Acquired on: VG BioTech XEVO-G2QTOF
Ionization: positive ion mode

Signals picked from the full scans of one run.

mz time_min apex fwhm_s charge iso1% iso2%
186.981 9.43 3.8e2 1 - - -
143.961 9.44 3.0e2 3 - - -
128.952 9.44 3.2e2 0 - - -
100.509 9.44 3.0e2 0 - - -
182.962 9.44 2.9e2 1 - - -
154.991 9.45 3.4e2 3 - - -
158.005 9.45 2.9e2 4 - - -
182.986 9.46 5.3e2 3 - - -
223.989 9.46 3.1e2 1 - - -
110.520 9.46 4.2e2 2 - - -
201.977 9.46 3.2e2 1 - - -
186.981 9.47 4.3e2 3 1 18 -
111.519 9.48 6.1e2 1 - - -
110.524 9.48 2.8e2 2 - - -
182.983 9.50 3.5e2 1 - - -
182.986 9.51 5.0e2 2 - - -
113.016 9.51 3.9e2 1 - - -
186.984 9.52 3.8e2 2 - - -
223.987 9.52 3.0e2 1 - - -
282.916 9.52 2.7e2 1 - - -
182.964 9.52 3.2e2 1 - - -
141.960 9.52 3.9e2 3 - - -
130.967 9.52 3.0e2 4 - - -
171.150 9.53 3.0e2 2 - - -
195.994 9.53 2.9e2 1 - - -
140.996 9.53 2.9e2 1 - - -
113.018 9.53 3.4e2 1 - - -
131.534 9.54 2.7e2 3 - - -
109.022 9.55 2.7e2 1 - - -
223.991 9.55 2.9e2 5 - - -
154.991 9.55 3.2e2 2 - - -
186.982 9.56 5.8e2 1 - - -
139.989 9.58 5.9e2 3 - - -
112.519 9.58 5.2e2 2 - - -
154.990 9.58 3.6e2 2 - - -
182.962 9.60 3.4e2 2 - - -
187.126 9.60 3.0e2 1 - - -
114.016 9.61 2.6e2 1 - - -
141.960 9.61 4.2e2 2 - - -
110.522 9.61 3.6e2 1 - - -
171.150 9.61 3.0e2 2 - - -
279.092 9.62 3.1e2 1 - - -
186.957 9.62 5.9e2 2 - - -
182.984 9.62 4.3e2 1 - - -
140.998 9.62 3.6e2 1 - - -
223.989 9.62 3.3e2 2 - - -
143.959 9.63 2.7e2 1 - - -
112.520 9.63 4.3e2 1 - - -
113.016 9.64 4.4e2 1 - - -
186.980 9.64 4.0e2 0 - - -
186.983 9.66 3.7e2 1 - - -
113.016 9.66 3.6e2 1 - - -
143.960 9.67 2.9e2 2 - - -
110.523 9.67 2.7e2 1 - - -
186.958 9.67 6.5e2 3 - - -
131.535 9.67 2.8e2 1 - - -
195.995 9.67 3.2e2 2 - - -
154.991 9.68 2.8e2 1 - - -
182.962 9.68 4.2e2 1 - - -
130.968 9.68 3.7e2 1 - - -
100.510 9.70 3.0e2 0 - - -
140.996 9.70 3.3e2 1 - - -
141.960 9.70 4.4e2 3 - - -
223.989 9.70 3.5e2 5 - - -
182.961 9.71 3.2e2 3 - - -
223.993 9.72 4.0e2 1 - - -
186.957 9.72 6.4e2 5 - - -
113.017 9.72 6.3e2 2 - - -
110.521 9.72 3.1e2 4 - - -
199.991 9.72 2.7e2 1 - - -
131.534 9.72 2.8e2 1 - - -
100.509 9.72 2.9e2 1 - - -
186.983 9.73 5.1e2 3 - - -
112.520 9.73 4.6e2 1 - - -
182.984 9.73 4.9e2 1 - - -
154.990 9.73 3.1e2 2 - - -
186.980 9.75 4.5e2 1 - - -
130.968 9.75 2.8e2 2 - - -
186.960 9.76 6.0e2 1 - - -
113.016 9.77 5.4e2 1 - - -
139.987 9.77 4.7e2 2 - - -
163.113 9.77 3.2e2 1 - - -
219.177 9.78 3.4e2 3 - - -
140.996 9.78 3.8e2 2 - - -
182.986 9.78 4.4e2 4 - - -
195.997 9.79 2.8e2 3 - - -
154.989 9.79 2.8e2 1 - - -
235.176 9.79 3.8e2 1 - - -
235.171 9.80 5.0e2 3 - - -
110.522 9.80 2.7e2 4 - - -
182.963 9.80 2.9e2 2 - - -
140.996 9.81 3.8e2 1 - - -
130.967 9.82 3.1e2 1 - - -
186.981 9.83 4.8e2 2 - - -
223.990 9.83 4.2e2 2 - - -
141.963 9.83 2.7e2 1 - - -
140.998 9.84 3.1e2 1 - - -
112.518 9.84 3.7e2 1 - - -
112.521 9.84 4.8e2 1 - - -
182.962 9.84 3.1e2 2 - - -
171.153 9.84 3.0e2 1 - - -
140.997 9.85 3.3e2 1 - - -
182.965 9.86 2.7e2 1 - - -
182.963 9.87 3.6e2 1 - - -
186.986 9.87 4.1e2 1 - - -
131.533 9.87 2.8e2 1 - - -
195.996 9.88 3.9e2 2 - - -
112.519 9.88 6.0e2 2 - - -
100.511 9.88 3.5e2 1 - - -
139.989 9.88 5.3e2 1 - - -
186.982 9.88 3.9e2 1 - - -
182.985 9.89 4.3e2 2 - - -
195.994 9.90 3.8e2 2 - - -
131.536 9.90 3.6e2 1 - - -
141.960 9.90 3.4e2 2 - - -
186.956 9.90 4.4e2 4 - - -
171.150 9.91 2.7e2 2 - - -
223.990 9.91 4.9e2 2 - - -
113.018 9.91 5.7e2 2 - - -
140.999 9.91 2.8e2 1 - - -
131.533 9.92 2.9e2 1 - - -
110.521 9.92 4.4e2 1 - - -
141.983 9.92 2.8e2 1 - - -
143.959 9.93 3.4e2 2 - - -
112.517 9.94 3.5e2 1 - - -
100.509 9.95 3.2e2 1 - - -
182.988 9.95 5.2e2 3 - - -
186.983 9.96 5.0e2 5 1 15 13
223.987 9.96 4.8e2 2 - - -
141.962 9.96 2.7e2 0 - - -
182.985 9.97 4.5e2 1 - - -
186.962 9.98 4.6e2 1 - - -
114.017 9.98 2.7e2 1 - - -
223.992 9.98 3.0e2 1 - - -
110.522 9.99 3.1e2 1 - - -
140.997 9.99 3.9e2 0 - - -
182.986 9.99 4.4e2 1 - - -
186.979 9.99 3.7e2 1 - - -
182.962 10.01 4.9e2 4 - - -
186.958 10.01 5.3e2 3 - - -
186.981 10.02 4.0e2 1 - - -
131.536 10.02 4.5e2 3 - - -
141.982 10.03 3.5e2 2 - - -
186.983 10.03 5.1e2 1 - - -
195.996 10.04 3.4e2 1 - - -
140.996 10.04 4.5e2 2 - - -
186.983 10.05 5.4e2 1 - - -
112.520 10.05 5.4e2 3 - - -
141.962 10.05 2.9e2 1 - - -
186.959 10.06 4.4e2 2 - - -
195.997 10.06 4.1e2 1 - - -
186.979 10.06 4.5e2 1 1 10 -
158.004 10.07 2.8e2 2 - - -
186.983 10.08 5.4e2 1 - - -
171.151 10.08 3.1e2 1 - - -
223.990 10.09 5.4e2 3 - - -
126.972 10.09 3.1e2 1 - - -
182.985 10.09 3.7e2 2 - - -
141.984 10.09 3.2e2 1 - - -
158.006 10.09 2.6e2 1 - - -
154.968 10.10 2.8e2 2 - - -
186.984 10.11 6.0e2 2 - - -
141.959 10.11 4.0e2 3 - - -
223.988 10.11 6.5e2 2 - - -
182.987 10.12 5.1e2 2 - - -
182.963 10.12 5.4e2 3 - - -
186.957 10.13 4.9e2 4 - - -
110.521 10.13 3.5e2 2 - - -
109.522 10.13 2.9e2 1 - - -
139.986 10.13 5.8e2 1 - - -
335.282 10.14 3.2e2 1 - - -
195.995 10.14 5.0e2 7 - - -
154.989 10.14 2.9e2 1 - - -
178.992 10.14 2.8e2 1 - - -
279.097 10.15 2.9e2 1 - - -
156.989 10.15 3.4e2 1 - - -
153.960 10.16 2.7e2 1 - - -
131.536 10.16 3.1e2 1 - - -
126.972 10.16 2.8e2 3 - - -
100.510 10.16 2.8e2 1 - - -
186.982 10.17 6.0e2 2 1 15 -
277.185 10.17 3.6e2 2 - - -
496.342 10.17 2.8e2 1 - - -
112.522 10.20 4.0e2 1 - - -
149.989 10.20 2.8e2 1 - - -
158.003 10.20 2.7e2 3 - - -
171.152 10.20 2.6e2 1 - - -
265.205 10.23 5.8e2 2 - - -
140.994 10.23 3.5e2 3 - - -
182.993 10.23 2.8e2 2 - - -
131.534 10.23 3.4e2 3 - - -
298.076 10.23 3.2e2 2 - - -
130.051 10.24 2.6e2 3 - - -
260.196 10.24 5.4e2 2 - - -
300.075 10.24 4.2e2 2 1 25 -
658.223 10.24 3.3e2 2 - - -
171.150 10.24 2.7e2 3 - - -
101.060 10.24 4.7e2 3 - - -
657.223 10.24 3.7e2 1 - - -
186.958 10.25 4.3e2 1 - - -
